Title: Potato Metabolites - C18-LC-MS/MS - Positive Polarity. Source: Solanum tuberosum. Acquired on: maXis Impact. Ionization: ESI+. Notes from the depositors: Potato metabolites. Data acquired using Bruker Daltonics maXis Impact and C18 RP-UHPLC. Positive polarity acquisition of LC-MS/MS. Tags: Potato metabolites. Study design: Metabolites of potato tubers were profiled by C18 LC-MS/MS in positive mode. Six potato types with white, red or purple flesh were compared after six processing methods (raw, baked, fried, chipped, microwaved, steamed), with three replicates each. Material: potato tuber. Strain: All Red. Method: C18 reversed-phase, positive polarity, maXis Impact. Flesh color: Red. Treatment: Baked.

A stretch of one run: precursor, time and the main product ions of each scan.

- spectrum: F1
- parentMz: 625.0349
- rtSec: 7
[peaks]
393.9694 / 4%
475.9929 / 5%
477.9908 / 6%
540.0056 / 21%
541.0110 / 5%
558.0146 / 7%
622.0286 / 100%
623.0310 / 39%
END

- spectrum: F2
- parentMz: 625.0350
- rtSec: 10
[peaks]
393.9699 / 4%
475.9928 / 6%
477.9881 / 7%
540.0051 / 15%
558.0152 / 7%
622.0286 / 100%
623.0312 / 41%
END

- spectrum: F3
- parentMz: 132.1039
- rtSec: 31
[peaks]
68.9861 / 11%
86.0971 / 100%
87.0467 / 9%
87.1015 / 18%
101.0634 / 5%
103.0681 / 9%
END

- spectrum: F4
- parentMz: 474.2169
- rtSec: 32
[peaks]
85.0308 / 7%
86.0983 / 45%
127.0387 / 8%
129.1008 / 9%
132.1013 / 100%
133.1031 / 23%
136.0741 / 7%
240.1032 / 10%
258.1191 / 7%
356.2227 / 7%
END

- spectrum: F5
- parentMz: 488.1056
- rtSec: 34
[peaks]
119.0488 / 13%
123.0444 / 20%
124.0519 / 6%
136.0757 / 100%
137.0814 / 13%
147.0436 / 28%
165.0546 / 96%
166.0596 / 15%
182.0807 / 85%
183.0845 / 13%
END

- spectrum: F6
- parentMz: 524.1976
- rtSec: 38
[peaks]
119.0487 / 15%
123.0456 / 11%
136.0759 / 100%
137.0796 / 8%
147.0440 / 14%
156.0757 / 9%
165.0546 / 95%
166.0591 / 11%
182.0802 / 87%
183.0847 / 22%
END

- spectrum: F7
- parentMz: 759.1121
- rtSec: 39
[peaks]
121.0650 / 24%
138.0908 / 16%
622.0270 / 100%
623.0322 / 13%
END

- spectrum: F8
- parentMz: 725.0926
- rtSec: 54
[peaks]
87.0435 / 5%
87.0663 / 5%
104.0720 / 58%
125.9972 / 5%
330.0600 / 5%
397.2036 / 5%
540.0025 / 5%
622.0278 / 100%
623.0271 / 13%
624.0434 / 5%
END

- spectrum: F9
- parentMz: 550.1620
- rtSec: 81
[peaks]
120.0806 / 48%
166.0878 / 40%
176.0154 / 50%
220.0037 / 36%
222.0179 / 36%
238.0150 / 37%
339.0767 / 30%
367.0727 / 37%
385.0835 / 100%
387.0859 / 24%
END

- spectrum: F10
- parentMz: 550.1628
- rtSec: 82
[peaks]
120.0790 / 35%
166.0853 / 22%
176.0152 / 36%
220.0043 / 33%
238.0167 / 40%
339.0773 / 39%
367.0726 / 21%
385.0828 / 100%
386.0872 / 29%
387.0840 / 21%
END

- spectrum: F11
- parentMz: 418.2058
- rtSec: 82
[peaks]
107.0476 / 4%
120.0807 / 100%
121.0835 / 9%
131.0520 / 10%
149.0615 / 8%
166.0862 / 58%
167.0888 / 8%
END

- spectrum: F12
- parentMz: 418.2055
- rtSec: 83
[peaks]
103.0563 / 7%
120.0805 / 100%
121.0828 / 17%
131.0491 / 14%
149.0584 / 8%
166.0856 / 67%
167.0897 / 12%
END

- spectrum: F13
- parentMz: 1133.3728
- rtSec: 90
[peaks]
152.0565 / 68%
284.0985 / 100%
285.1005 / 15%
567.1898 / 15%
END

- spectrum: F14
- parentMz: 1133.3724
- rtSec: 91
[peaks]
152.0568 / 55%
153.0583 / 7%
284.0984 / 100%
285.1012 / 13%
567.1915 / 10%
END

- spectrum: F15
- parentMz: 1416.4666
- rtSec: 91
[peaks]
152.0560 / 33%
284.0978 / 100%
285.1007 / 16%
567.1892 / 29%
568.1891 / 7%
END

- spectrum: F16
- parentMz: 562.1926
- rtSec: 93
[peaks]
102.0593 / 6%
132.9813 / 6%
150.0556 / 15%
152.0559 / 100%
153.0583 / 9%
274.0111 / 6%
277.9995 / 9%
284.0990 / 21%
335.0113 / 7%
357.0317 / 9%
END

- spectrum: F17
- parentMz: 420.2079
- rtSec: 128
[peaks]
106.0510 / 13%
115.0486 / 17%
145.0597 / 24%
163.0714 / 9%
173.1280 / 100%
174.1301 / 11%
201.1223 / 29%
202.0797 / 30%
220.0908 / 14%
258.1433 / 11%
END

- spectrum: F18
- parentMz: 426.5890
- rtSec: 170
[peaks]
110.0712 / 100%
129.1027 / 32%
155.0930 / 51%
175.1160 / 20%
225.0922 / 20%
237.1332 / 31%
249.0944 / 19%
266.1224 / 25%
307.1893 / 17%
336.8644 / 17%
END

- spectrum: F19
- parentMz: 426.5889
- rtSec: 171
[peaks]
93.0467 / 19%
110.0713 / 100%
129.1022 / 18%
155.0921 / 33%
166.0603 / 26%
171.1496 / 15%
181.0592 / 20%
220.1039 / 15%
237.1322 / 19%
249.0938 / 15%
END

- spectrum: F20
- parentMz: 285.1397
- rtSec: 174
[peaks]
84.0815 / 53%
91.0566 / 40%
110.0706 / 30%
119.0505 / 70%
129.1004 / 32%
136.0761 / 100%
150.0561 / 24%
167.0815 / 34%
213.0841 / 32%
260.1092 / 29%
END

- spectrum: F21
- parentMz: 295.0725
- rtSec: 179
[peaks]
95.0259 / 12%
97.0300 / 13%
110.0354 / 8%
112.0509 / 78%
113.0543 / 6%
135.0296 / 31%
149.0446 / 9%
152.0567 / 100%
153.0486 / 6%
166.0720 / 22%
END

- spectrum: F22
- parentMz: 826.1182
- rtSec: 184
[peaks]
188.0703 / 37%
205.0957 / 20%
622.0282 / 100%
623.0307 / 17%
END

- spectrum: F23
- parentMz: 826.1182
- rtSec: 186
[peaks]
188.0704 / 39%
189.0727 / 5%
205.0960 / 22%
622.0280 / 100%
623.0291 / 15%
END

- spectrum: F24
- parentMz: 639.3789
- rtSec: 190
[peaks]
110.0732 / 26%
188.0716 / 93%
189.0698 / 22%
205.0976 / 47%
336.2046 / 31%
463.1036 / 42%
531.7946 / 19%
603.8605 / 28%
630.8708 / 19%
639.3809 / 100%
END

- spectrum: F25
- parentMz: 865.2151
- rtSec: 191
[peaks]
136.0614 / 58%
152.0566 / 18%
188.0695 / 39%
205.0959 / 49%
205.1360 / 11%
332.0737 / 100%
333.0732 / 17%
510.0760 / 19%
658.3519 / 12%
705.1523 / 13%
END

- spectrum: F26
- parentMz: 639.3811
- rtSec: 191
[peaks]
110.0725 / 75%
146.0594 / 26%
188.0704 / 100%
205.0963 / 84%
336.2055 / 38%
447.1505 / 25%
463.1078 / 62%
531.7996 / 35%
538.8204 / 27%
639.3784 / 83%
END

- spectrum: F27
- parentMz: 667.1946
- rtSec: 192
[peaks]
188.0714 / 40%
205.0970 / 26%
277.0227 / 46%
332.0438 / 22%
334.0474 / 25%
346.1202 / 24%
446.0787 / 32%
447.0732 / 32%
463.1042 / 100%
464.1061 / 35%
END

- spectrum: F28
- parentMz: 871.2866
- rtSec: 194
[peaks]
188.0699 / 36%
189.0752 / 11%
205.0977 / 25%
277.0314 / 11%
446.0800 / 15%
463.1086 / 100%
464.1089 / 30%
465.1052 / 22%
666.8420 / 19%
721.1113 / 11%
END

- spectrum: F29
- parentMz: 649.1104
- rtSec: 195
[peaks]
112.0493 / 32%
119.0404 / 12%
136.0589 / 22%
162.0635 / 12%
188.0715 / 19%
288.0367 / 100%
289.0341 / 14%
306.0401 / 14%
514.0590 / 33%
622.0297 / 17%
END

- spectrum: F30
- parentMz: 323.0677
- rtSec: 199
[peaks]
106.8589 / 11%
110.0710 / 17%
111.0756 / 14%
119.0336 / 11%
120.0868 / 9%
129.1039 / 12%
136.0616 / 100%
144.0787 / 14%
188.0686 / 9%
191.1259 / 10%
END

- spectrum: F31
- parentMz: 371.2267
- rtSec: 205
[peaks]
84.0840 / 34%
86.0981 / 17%
113.0696 / 19%
129.0661 / 24%
129.1015 / 19%
130.0862 / 44%
147.1113 / 16%
197.1276 / 100%
198.1285 / 19%
371.2276 / 51%
END

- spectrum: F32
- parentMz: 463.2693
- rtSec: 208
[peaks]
84.0812 / 18%
112.0869 / 39%
129.1013 / 28%
181.0598 / 18%
226.0811 / 16%
371.2065 / 19%
419.2296 / 21%
419.7394 / 22%
427.7486 / 18%
463.2657 / 100%
END

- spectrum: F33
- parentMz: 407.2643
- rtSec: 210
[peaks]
84.0472 / 11%
100.0773 / 45%
112.1089 / 12%
163.0376 / 54%
171.1468 / 43%
201.1261 / 11%
220.0972 / 100%
221.0997 / 24%
264.0935 / 9%
291.1689 / 38%
END

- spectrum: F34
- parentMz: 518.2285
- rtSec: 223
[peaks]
126.0567 / 18%
163.0390 / 29%
164.0437 / 18%
185.0751 / 100%
197.1261 / 19%
201.1191 / 21%
207.0953 / 26%
213.0680 / 83%
312.1353 / 17%
413.1796 / 23%
END

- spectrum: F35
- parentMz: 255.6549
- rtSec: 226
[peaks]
93.0467 / 7%
95.0620 / 9%
110.0719 / 100%
111.0744 / 7%
129.1022 / 20%
156.0762 / 41%
157.0820 / 5%
END

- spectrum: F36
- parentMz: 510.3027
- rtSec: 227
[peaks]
110.0723 / 29%
129.1011 / 100%
136.0787 / 23%
156.0774 / 93%
163.0377 / 54%
171.1493 / 20%
200.1418 / 36%
255.1440 / 26%
331.1760 / 42%
510.3080 / 34%
END

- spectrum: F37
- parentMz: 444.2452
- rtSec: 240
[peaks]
110.0722 / 35%
129.1022 / 100%
136.0752 / 49%
147.0779 / 44%
159.1133 / 43%
169.1334 / 47%
171.1489 / 34%
187.1492 / 31%
201.0847 / 27%
215.1385 / 28%
END

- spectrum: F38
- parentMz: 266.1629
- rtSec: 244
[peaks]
112.1125 / 15%
123.0447 / 100%
124.0472 / 8%
137.0592 / 5%
165.0543 / 8%
222.1118 / 23%
223.1156 / 4%
END

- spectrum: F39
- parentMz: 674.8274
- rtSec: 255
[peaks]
136.0741 / 22%
159.1115 / 19%
163.0370 / 100%
173.1301 / 18%
175.1201 / 26%
177.0561 / 36%
201.1218 / 20%
260.1079 / 27%
278.1094 / 21%
323.1592 / 23%
END

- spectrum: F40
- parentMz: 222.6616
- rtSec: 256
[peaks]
84.0811 / 77%
96.0777 / 10%
112.0811 / 8%
129.1015 / 100%
130.1022 / 13%
152.1414 / 13%
153.1080 / 9%
183.1109 / 10%
197.1677 / 12%
209.1550 / 8%
END

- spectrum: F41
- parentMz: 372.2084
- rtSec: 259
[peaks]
86.0976 / 5%
117.0335 / 5%
120.0784 / 7%
129.1017 / 13%
135.0428 / 13%
145.0269 / 20%
163.0376 / 100%
164.0426 / 6%
229.0916 / 8%
271.1720 / 6%
END

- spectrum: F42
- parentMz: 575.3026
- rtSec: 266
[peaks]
129.1018 / 21%
157.1333 / 63%
185.1275 / 48%
201.1223 / 61%
218.1479 / 17%
219.1483 / 23%
229.1167 / 29%
247.1425 / 16%
271.0589 / 100%
300.1546 / 75%
END

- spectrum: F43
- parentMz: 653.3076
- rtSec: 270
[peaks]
136.0756 / 78%
175.1174 / 18%
183.1124 / 24%
201.1225 / 100%
211.1075 / 10%
229.1175 / 34%
279.0961 / 11%
368.2279 / 21%
385.2538 / 31%
556.3192 / 33%
END

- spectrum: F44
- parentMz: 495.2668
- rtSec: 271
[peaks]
129.1025 / 100%
183.1472 / 51%
187.1439 / 79%
209.0900 / 44%
215.1373 / 32%
226.1182 / 52%
243.1440 / 33%
261.1537 / 41%
414.2813 / 33%
486.2673 / 70%
END

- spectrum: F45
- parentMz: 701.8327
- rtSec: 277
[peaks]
175.1194 / 14%
199.1066 / 59%
227.1021 / 100%
243.0641 / 17%
289.0681 / 18%
326.1700 / 31%
368.2271 / 19%
556.3185 / 27%
671.3455 / 16%
701.8318 / 37%
END

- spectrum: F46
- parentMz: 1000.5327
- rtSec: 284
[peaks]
129.1061 / 6%
175.1169 / 7%
325.1855 / 13%
513.3014 / 12%
514.3054 / 6%
535.2842 / 12%
764.3947 / 7%
840.4104 / 8%
840.9132 / 6%
1000.5331 / 100%
END

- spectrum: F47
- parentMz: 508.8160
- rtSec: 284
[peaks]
84.0826 / 23%
120.0821 / 22%
129.1020 / 100%
136.0759 / 42%
183.1125 / 24%
212.1010 / 29%
266.1492 / 30%
308.1593 / 30%
325.1852 / 24%
345.1775 / 24%
END

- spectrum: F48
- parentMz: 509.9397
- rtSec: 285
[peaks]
84.0828 / 32%
129.1025 / 100%
136.0746 / 75%
155.0798 / 34%
195.0755 / 32%
212.1034 / 38%
216.1326 / 33%
266.1496 / 46%
308.1574 / 57%
325.1848 / 56%
END

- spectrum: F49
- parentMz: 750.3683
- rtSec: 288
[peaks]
187.1432 / 22%
197.1275 / 24%
215.1384 / 15%
296.1965 / 13%
318.1093 / 16%
401.2015 / 16%
461.2743 / 15%
582.3595 / 16%
747.4382 / 100%
748.4405 / 72%
END

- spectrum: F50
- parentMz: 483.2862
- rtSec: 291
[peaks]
126.0547 / 21%
129.1027 / 40%
169.1331 / 100%
171.0763 / 18%
189.0863 / 19%
197.1283 / 64%
226.1544 / 54%
231.1694 / 15%
328.2220 / 67%
329.2243 / 13%
END

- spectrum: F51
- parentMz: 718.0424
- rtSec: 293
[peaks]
84.0823 / 29%
129.1015 / 72%
136.0761 / 32%
169.1331 / 33%
197.1257 / 30%
199.1060 / 24%
287.0528 / 32%
325.2219 / 21%
634.4002 / 30%
718.0410 / 100%
END

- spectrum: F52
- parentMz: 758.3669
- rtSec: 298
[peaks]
129.0994 / 99%
136.0750 / 47%
147.0427 / 46%
199.1043 / 69%
227.0985 / 100%
271.0532 / 53%
340.1814 / 60%
556.3138 / 50%
701.8198 / 42%
758.3625 / 88%
END

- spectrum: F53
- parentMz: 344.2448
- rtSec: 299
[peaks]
86.0958 / 52%
132.0977 / 9%
185.1597 / 100%
186.1632 / 15%
213.1534 / 12%
231.1635 / 26%
END

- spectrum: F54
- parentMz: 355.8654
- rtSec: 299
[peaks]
84.0795 / 16%
113.0677 / 28%
119.0460 / 17%
129.0988 / 100%
130.0999 / 14%
136.0723 / 53%
139.0814 / 10%
186.1189 / 9%
191.0776 / 11%
226.1105 / 17%
END

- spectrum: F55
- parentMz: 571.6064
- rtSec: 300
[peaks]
110.0693 / 33%
120.0781 / 54%
129.0984 / 58%
136.0719 / 100%
173.1228 / 29%
185.1611 / 40%
199.1020 / 30%
213.0806 / 25%
213.1522 / 34%
245.1060 / 96%
END

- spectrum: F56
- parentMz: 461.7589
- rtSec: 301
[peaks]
103.0517 / 20%
110.0688 / 21%
120.0776 / 100%
121.0822 / 15%
129.0972 / 17%
136.0731 / 15%
197.0967 / 18%
207.1057 / 36%
266.1521 / 18%
271.0518 / 28%
END

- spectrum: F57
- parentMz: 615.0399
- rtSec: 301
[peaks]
86.0945 / 34%
110.0710 / 84%
120.0764 / 84%
129.0992 / 100%
131.0740 / 26%
136.0716 / 70%
183.1093 / 23%
226.1114 / 29%
271.0500 / 49%
492.2250 / 26%
END

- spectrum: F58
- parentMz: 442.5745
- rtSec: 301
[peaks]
119.0456 / 11%
120.0774 / 9%
129.0986 / 15%
136.0710 / 18%
147.0398 / 35%
148.0436 / 5%
237.1177 / 4%
271.0524 / 100%
272.0562 / 16%
433.0991 / 4%
END

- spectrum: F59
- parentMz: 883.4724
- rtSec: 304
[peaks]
271.0558 / 100%
433.1050 / 10%
725.1953 / 13%
END

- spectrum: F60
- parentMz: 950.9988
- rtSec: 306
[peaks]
177.0513 / 17%
271.0571 / 77%
272.0598 / 13%
301.0673 / 100%
302.0695 / 34%
433.1065 / 12%
463.1156 / 23%
755.2093 / 23%
785.2253 / 14%
917.2627 / 19%
END

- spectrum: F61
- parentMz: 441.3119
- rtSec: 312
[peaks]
86.0987 / 18%
116.0725 / 32%
185.1667 / 100%
186.1689 / 10%
213.1616 / 53%
214.1646 / 6%
229.1568 / 24%
END

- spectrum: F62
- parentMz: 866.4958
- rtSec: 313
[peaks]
129.1052 / 2%
136.0755 / 2%
138.0558 / 1%
201.1205 / 2%
271.0582 / 2%
295.1034 / 1%
323.1102 / 1%
433.1126 / 1%
781.9291 / 1%
866.4938 / 100%
END

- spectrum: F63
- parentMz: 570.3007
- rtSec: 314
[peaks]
86.0979 / 11%
119.0493 / 8%
120.0809 / 24%
129.1026 / 14%
136.0756 / 100%
137.0772 / 10%
183.1118 / 25%
201.1224 / 46%
207.1111 / 10%
350.2180 / 7%
END

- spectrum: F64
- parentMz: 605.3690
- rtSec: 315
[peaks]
129.1019 / 96%
157.0959 / 41%
183.1487 / 100%
199.1803 / 31%
211.1436 / 78%
271.1402 / 54%
308.1595 / 29%
324.2261 / 28%
470.3037 / 34%
503.2922 / 42%
END

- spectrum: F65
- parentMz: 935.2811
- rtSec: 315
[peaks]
121.0271 / 21%
147.0463 / 23%
177.0529 / 100%
271.0602 / 43%
287.0546 / 18%
289.0675 / 57%
290.0741 / 18%
293.1023 / 16%
305.0977 / 27%
323.1093 / 43%
END

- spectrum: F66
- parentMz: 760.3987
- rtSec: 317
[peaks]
136.0753 / 100%
169.0993 / 32%
183.1108 / 45%
201.1223 / 87%
448.2170 / 39%
754.3956 / 29%
757.4110 / 35%
757.7344 / 31%
758.0698 / 35%
758.4157 / 29%
END

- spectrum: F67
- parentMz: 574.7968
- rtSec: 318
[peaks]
84.0828 / 34%
110.0708 / 39%
120.0803 / 95%
129.1019 / 100%
136.0748 / 87%
147.0741 / 61%
183.1124 / 36%
188.1047 / 34%
201.1210 / 64%
216.0950 / 39%
END

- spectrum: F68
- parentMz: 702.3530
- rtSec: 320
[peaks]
129.1000 / 51%
147.0746 / 43%
183.1462 / 62%
185.0529 / 26%
230.0729 / 95%
246.1396 / 23%
326.1656 / 100%
327.1240 / 28%
587.8183 / 56%
588.3203 / 30%
END

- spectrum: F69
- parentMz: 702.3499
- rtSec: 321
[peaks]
129.1000 / 55%
130.0477 / 21%
147.0730 / 57%
183.1456 / 60%
211.1394 / 29%
230.0728 / 83%
326.1635 / 100%
327.1221 / 21%
587.8154 / 28%
588.3156 / 23%
END

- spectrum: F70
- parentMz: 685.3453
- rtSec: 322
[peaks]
136.0741 / 36%
199.1770 / 11%
233.0876 / 13%
250.1136 / 13%
261.0827 / 11%
278.1098 / 100%
279.1121 / 14%
346.1725 / 7%
391.1914 / 35%
392.1944 / 8%
END

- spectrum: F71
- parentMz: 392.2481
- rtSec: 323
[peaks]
86.0977 / 44%
120.0793 / 100%
121.0824 / 13%
129.1021 / 6%
132.1017 / 4%
136.0732 / 5%
166.0846 / 10%
199.1778 / 19%
233.1602 / 21%
279.1652 / 23%
END

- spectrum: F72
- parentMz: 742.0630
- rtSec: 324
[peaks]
169.1317 / 8%
211.1416 / 9%
300.1158 / 16%
371.1515 / 9%
425.2332 / 9%
472.2837 / 100%
473.2852 / 28%
704.0314 / 9%
704.3700 / 11%
742.0612 / 20%
END

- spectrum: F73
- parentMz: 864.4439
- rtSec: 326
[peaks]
185.1629 / 53%
199.1059 / 18%
213.1570 / 100%
227.0997 / 55%
326.1668 / 22%
556.3165 / 20%
701.8260 / 70%
702.3274 / 51%
758.3671 / 24%
864.4467 / 21%
END

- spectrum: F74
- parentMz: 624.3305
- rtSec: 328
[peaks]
393.9638 / 4%
475.9858 / 4%
477.9850 / 7%
539.9976 / 15%
558.0086 / 6%
622.0200 / 100%
END

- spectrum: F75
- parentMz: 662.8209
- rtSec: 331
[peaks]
120.0807 / 5%
129.1013 / 13%
173.1273 / 45%
174.1316 / 5%
201.1214 / 12%
230.0761 / 9%
263.1367 / 100%
264.1398 / 17%
359.1160 / 9%
602.2367 / 7%
END

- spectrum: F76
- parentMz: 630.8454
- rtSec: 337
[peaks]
86.0979 / 33%
120.0805 / 56%
129.1019 / 46%
166.0864 / 99%
185.1646 / 57%
201.1217 / 33%
207.1109 / 36%
253.1176 / 100%
326.1699 / 53%
570.3227 / 40%
END

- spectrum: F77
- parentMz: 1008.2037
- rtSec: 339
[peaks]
129.1026 / 47%
214.1155 / 33%
226.1541 / 44%
326.1694 / 48%
343.1659 / 44%
425.2375 / 39%
556.3325 / 80%
782.3628 / 46%
881.4388 / 66%
1008.2037 / 100%
END

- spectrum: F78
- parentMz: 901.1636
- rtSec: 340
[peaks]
185.1638 / 58%
199.1068 / 19%
213.1588 / 100%
227.1016 / 40%
326.1693 / 18%
792.4153 / 25%
792.7503 / 34%
793.0821 / 23%
830.4444 / 16%
901.1620 / 37%
END

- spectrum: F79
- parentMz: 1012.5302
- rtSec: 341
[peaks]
159.0926 / 39%
186.0852 / 39%
204.0872 / 42%
326.1717 / 50%
556.3334 / 67%
782.3599 / 47%
881.4315 / 56%
1009.5610 / 38%
1010.4523 / 42%
1012.5331 / 100%
END

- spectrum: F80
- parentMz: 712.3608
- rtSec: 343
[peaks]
120.0803 / 43%
173.1291 / 100%
183.1470 / 50%
211.1434 / 52%
217.1319 / 96%
230.1144 / 36%
245.1269 / 77%
265.1528 / 47%
362.2061 / 90%
433.2438 / 66%
END

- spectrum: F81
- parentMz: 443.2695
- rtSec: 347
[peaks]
398.3415 / 100%
399.3442 / 27%
END

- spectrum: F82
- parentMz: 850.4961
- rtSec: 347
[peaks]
850.4964 / 100%
END

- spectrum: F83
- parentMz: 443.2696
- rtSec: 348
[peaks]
129.0537 / 4%
398.3405 / 100%
399.3440 / 30%
END

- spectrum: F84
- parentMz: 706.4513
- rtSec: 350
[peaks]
704.4327 / 1%
706.4512 / 100%
END

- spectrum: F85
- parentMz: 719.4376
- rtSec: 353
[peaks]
86.0973 / 27%
169.0965 / 31%
187.1437 / 37%
245.1852 / 35%
252.1337 / 100%
270.1442 / 59%
400.1815 / 34%
514.3237 / 30%
588.3425 / 26%
588.8402 / 22%
END

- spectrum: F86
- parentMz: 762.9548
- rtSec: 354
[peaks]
169.0967 / 39%
173.1283 / 79%
187.1434 / 44%
201.1221 / 25%
215.1373 / 29%
245.1851 / 37%
252.1338 / 100%
270.1439 / 67%
514.3219 / 56%
631.8589 / 23%
END

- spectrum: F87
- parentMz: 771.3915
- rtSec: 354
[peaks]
120.0798 / 26%
136.0747 / 100%
173.1279 / 27%
199.1062 / 25%
217.1331 / 70%
245.1279 / 45%
329.1483 / 56%
573.2675 / 35%
575.3549 / 64%
771.3891 / 24%
END

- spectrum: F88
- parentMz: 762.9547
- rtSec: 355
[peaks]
86.0970 / 40%
129.1022 / 46%
169.0971 / 73%
173.1289 / 100%
187.1457 / 46%
215.1389 / 42%
245.1860 / 61%
252.1338 / 96%
270.1429 / 83%
514.3217 / 52%
END

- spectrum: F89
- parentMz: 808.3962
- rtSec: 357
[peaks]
86.0969 / 29%
120.0788 / 20%
136.0748 / 23%
233.1489 / 45%
251.1020 / 100%
252.1059 / 26%
279.0978 / 61%
426.1631 / 30%
541.1907 / 67%
640.2605 / 51%
END

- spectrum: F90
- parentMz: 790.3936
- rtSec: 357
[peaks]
173.1289 / 28%
217.1320 / 84%
245.1271 / 100%
265.1549 / 39%
279.0984 / 33%
338.1803 / 32%
344.1959 / 33%
509.2748 / 48%
541.1879 / 30%
708.3557 / 29%
END

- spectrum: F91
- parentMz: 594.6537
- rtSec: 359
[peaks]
120.0812 / 48%
129.1017 / 86%
217.1331 / 58%
218.1473 / 50%
219.1476 / 35%
240.1325 / 26%
245.1284 / 100%
247.1423 / 30%
344.1932 / 71%
491.2663 / 27%
END

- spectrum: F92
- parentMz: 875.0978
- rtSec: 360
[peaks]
129.0998 / 48%
136.0756 / 46%
186.0871 / 58%
241.0806 / 52%
259.0922 / 100%
591.2255 / 41%
761.8527 / 45%
818.3947 / 71%
868.4321 / 47%
871.5098 / 46%
END

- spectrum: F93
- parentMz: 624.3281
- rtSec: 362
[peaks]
129.1021 / 7%
173.1285 / 12%
201.1222 / 5%
217.1324 / 7%
245.1274 / 10%
344.1958 / 5%
477.9873 / 5%
540.0047 / 13%
558.0133 / 5%
622.0287 / 100%
END

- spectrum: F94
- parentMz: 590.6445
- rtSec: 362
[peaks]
120.0808 / 61%
129.1018 / 92%
217.1336 / 79%
218.1487 / 61%
219.1477 / 38%
244.1269 / 24%
245.1276 / 100%
247.1434 / 33%
344.1943 / 37%
491.2614 / 36%
END

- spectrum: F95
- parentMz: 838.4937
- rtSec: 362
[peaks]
129.1010 / 1%
136.0755 / 1%
197.1266 / 1%
245.1277 / 1%
259.0942 / 1%
571.3141 / 1%
838.4937 / 100%
END

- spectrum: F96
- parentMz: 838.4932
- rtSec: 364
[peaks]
129.1012 / 12%
130.1035 / 8%
145.0487 / 9%
159.1138 / 7%
183.1516 / 7%
201.1237 / 12%
227.1028 / 8%
245.1279 / 8%
315.1984 / 8%
838.4941 / 100%
END

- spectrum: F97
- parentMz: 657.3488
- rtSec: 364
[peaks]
120.0807 / 57%
129.1015 / 77%
173.1283 / 49%
201.1219 / 66%
217.1316 / 41%
218.1467 / 44%
219.1504 / 36%
233.1708 / 43%
245.1277 / 100%
344.1948 / 47%
END

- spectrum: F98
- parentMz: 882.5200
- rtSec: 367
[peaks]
86.0983 / 3%
120.0798 / 4%
129.1001 / 4%
143.1242 / 3%
173.1296 / 4%
271.2459 / 3%
336.1331 / 3%
521.7928 / 3%
880.5034 / 5%
882.5195 / 100%
END

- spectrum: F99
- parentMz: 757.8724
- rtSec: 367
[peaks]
84.0828 / 33%
120.0801 / 46%
129.1021 / 38%
157.1327 / 100%
185.1291 / 62%
217.1319 / 46%
245.1282 / 71%
342.0942 / 38%
344.1962 / 32%
736.4387 / 68%
END

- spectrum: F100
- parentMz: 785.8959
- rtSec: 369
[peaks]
120.0813 / 18%
166.0863 / 16%
173.1284 / 75%
201.1232 / 27%
217.1334 / 68%
245.1284 / 100%
246.1314 / 16%
265.1543 / 40%
344.1964 / 38%
509.2754 / 52%
END
